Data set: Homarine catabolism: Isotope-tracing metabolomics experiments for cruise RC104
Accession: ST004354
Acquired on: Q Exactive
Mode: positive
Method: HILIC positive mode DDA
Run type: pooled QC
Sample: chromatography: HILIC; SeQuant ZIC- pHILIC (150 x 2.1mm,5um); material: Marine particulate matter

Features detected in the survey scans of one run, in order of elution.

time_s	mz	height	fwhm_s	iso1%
370	112.0872	1.6e4	216	-
370	142.1228	1.4e4	17	-
370	324.2166	1.4e4	52	-
371	285.1999	3.3e4	140	-
371	520.3545	2.2e4	10	-
371	138.2058	2.0e4	18	-
371	126.0662	1.9e4	83	-
371	145.9105	1.9e4	6	-
371	220.1694	1.7e4	41	-
371	104.0372	1.5e4	74	-
373	138.0255	4.3e4	12	-
373	146.0430	3.8e4	12	-
373	137.9035	2.4e4	16	-
373	111.0556	2.3e4	22	-
373	67.0423	2.2e4	25	-
373	240.1453	1.9e4	21	-
374	250.0507	2.8e4	153	-
374	190.9572	1.2e4	36	-
375	225.9367	1.6e4	27	-
375	275.1750	1.4e4	12	-
375	188.9576	1.4e4	25	-
375	536.1647	1.4e4	15	-
375	135.1017	1.2e4	50	-
376	195.0877	2.9e4	39	-
376	189.0733	2.3e4	17	-
376	228.2321	2.3e4	17	-
376	336.3256	2.1e4	60	-
376	315.3003	2.1e4	59	-
376	235.0802	1.7e4	48	-
376	66.0345	1.6e4	29	-
376	99.0921	1.3e4	22	-
376	142.0863	1.1e4	13	-
376	115.0949	9.8e3	7	-
376	236.0729	9.5e3	30	-
378	140.9592	4.0e4	30	-
378	340.2672	3.8e4	282	-
378	146.1085	2.0e4	16	-
378	398.3737	2.0e4	16	-
378	65.0267	1.2e4	31	-
378	205.1182	1.1e4	41	-
379	103.0546	4.1e4	29	-
379	162.0759	1.7e4	10	-
379	298.1505	1.7e4	30	-
379	193.1335	1.4e4	36	-
379	156.1383	1.2e4	17	-
379	180.1018	9.0e3	85	-
379	172.1694	9.0e3	21	-
379	304.2478	8.2e3	20	-
380	158.1174	4.3e4	30	-
380	69.0454	3.6e4	61	-
380	289.0404	1.4e4	16	-
380	212.1491	1.1e4	12	-
382	165.0621	3.2e4	29	-
382	246.1447	1.8e4	140	-
382	274.1217	1.2e4	23	-
382	144.0807	1.1e4	27	-
382	185.1647	8.3e3	20	-
383	358.2333	1.2e4	45	-
383	269.1606	8.7e3	11	-
383	273.1264	8.6e3	8	-
383	103.9559	7.8e3	56	-
383	124.0759	7.8e3	36	-
385	102.0665	3.6e4	18	-
385	261.1208	2.6e4	30	-
385	145.9852	2.3e4	18	-
385	355.3680	1.1e4	34	-
385	352.0468	1.0e4	17	-
385	275.0748	1.0e4	21	-
385	181.9858	9.7e3	18	-
385	180.9517	9.6e3	16	-
385	107.0495	8.2e3	33	-
386	128.1310	3.2e4	32	-
386	124.0413	3.2e4	11	-
386	182.1021	2.4e4	21	-
386	149.0132	2.0e4	42	-
386	210.1334	2.0e4	34	-
386	253.0929	1.5e4	30	-
386	231.2509	1.1e4	13	-
386	151.0115	9.8e3	76	-
386	187.1263	9.7e3	78	-
386	680.4796	8.0e3	27	-
387	167.0832	1.7e4	20	-
387	197.1284	1.3e4	43	-
387	151.0864	9.7e3	24	-
387	181.0395	9.5e3	14	-
387	316.1880	9.1e3	39	-
387	493.3268	9.0e3	19	-
387	140.1068	7.9e3	22	-
389	330.0594	1.8e4	24	-
389	233.9147	1.2e4	17	-
389	126.0775	1.1e4	23	-
389	127.1247	1.0e4	26	-
390	94.5466	2.0e4	32	-
390	215.0886	1.4e4	13	-
390	108.0685	8.3e3	52	-
390	192.1230	7.6e3	31	-
392	199.1077	9.6e3	30	-
392	244.1905	9.3e3	50	-
392	253.1181	7.7e3	51	-
393	210.0501	1.2e4	33	-
393	110.0715	1.0e4	85	-
393	115.0949	8.1e3	26	-
395	268.1540	8.0e3	25	-
396	218.1386	1.3e4	34	-
398	165.0757	1.5e4	23	-
399	215.0888	8.6e3	19	-
399	188.0243	7.9e3	78	-
401	98.9846	2.5e4	90	-
401	244.2633	2.1e4	45	-
401	142.0863	2.0e4	31	-
401	209.0519	1.5e4	75	-
401	202.1800	1.3e4	19	-
401	258.2790	1.2e4	25	-
401	167.1542	1.0e4	53	-
401	708.5107	1.0e4	30	-
401	420.3313	9.8e3	16	-
401	217.1069	9.6e3	35	-
401	229.1909	9.3e3	38	-
401	334.3102	8.8e3	13	-
402	316.2843	8.7e3	19	-
402	213.0941	8.4e3	13	-
402	400.8871	7.8e3	20	-
402	231.9289	7.8e3	68	-
403	225.2072	4.9e4	258	-
403	158.1539	7.9e3	67	-
405	162.1120	8.1e3	16	-
406	94.5463	1.9e4	23	-
406	240.2320	8.4e3	40	-
408	230.0592	8.2e3	37	-
412	100.1124	3.7e4	40	-
414	197.9807	9.5e3	29	-
414	113.0476	7.7e3	10	-
416	240.1089	1.1e4	30	-
416	195.1226	1.1e4	7	-
416	172.0967	1.1e4	90	-
416	139.0398	8.7e3	26	-
418	141.0465	9.0e3	28	-
418	223.0340	8.3e3	29	-
418	160.0246	7.7e3	16	-
418	181.0095	7.5e3	19	-
419	140.0494	3.1e4	19	-
419	94.5469	1.7e4	7	-
419	198.0985	1.6e4	27	-
419	145.0971	1.4e4	32	-
419	162.1123	1.3e4	15	-
419	140.0106	1.2e4	61	-
419	147.9591	8.4e3	60	-
421	95.0496	1.5e4	32	-
421	172.1524	1.0e4	76	-
421	119.0354	9.9e3	28	-
421	186.1852	8.2e3	52	-
421	131.0816	7.7e3	50	-
422	175.0016	3.6e4	23	-
422	183.1006	2.1e4	23	-
422	140.0431	1.2e4	19	-
422	110.0351	1.1e4	23	-
422	136.0215	8.3e3	75	-
425	157.0832	3.7e4	22	-
425	150.0774	3.1e4	22	-
425	84.0579	2.7e4	7	-
425	199.1804	1.4e4	73	-
425	227.1024	1.1e4	23	-
425	147.0875	1.1e4	20	-
427	162.1123	3.4e4	7	-
427	201.0522	3.0e4	32	-
428	128.0698	1.2e4	7	-
428	256.0587	1.0e4	70	-
428	89.0602	9.9e3	32	-
428	218.1022	9.7e3	25	-
428	216.0963	9.5e3	19	-
428	112.0620	8.9e3	20	-
428	169.0695	8.1e3	10	-
430	250.0796	1.6e4	19	-
431	131.1624	1.6e4	40	-
431	306.1808	8.1e3	9	-
432	87.0558	8.9e3	66	-
434	162.1123	4.6e4	7	-
434	120.1021	3.6e4	19	-
434	361.1601	2.5e4	21	-
434	207.0589	1.5e4	57	-
434	213.0940	1.3e4	23	-
434	263.1109	1.3e4	17	-
434	196.0638	1.3e4	14	-
434	175.1077	8.6e3	29	-
434	114.1046	7.7e3	24	-
435	109.0763	2.9e4	23	-
435	148.0967	1.7e4	16	-
435	142.1226	8.2e3	25	-
437	133.0987	9.4e3	11	-
438	104.1073	1.4e4	39	-
438	270.1207	1.3e4	21	-
438	197.0920	9.5e3	33	-
440	144.9274	4.7e4	81	-
440	212.0327	1.0e4	68	-
440	199.1076	1.0e4	19	-
440	166.9748	8.6e3	25	-
441	78.9563	2.0e4	39	-
441	206.0249	1.1e4	61	-
441	60.0580	9.8e3	31	-
441	269.1130	8.7e3	22	-
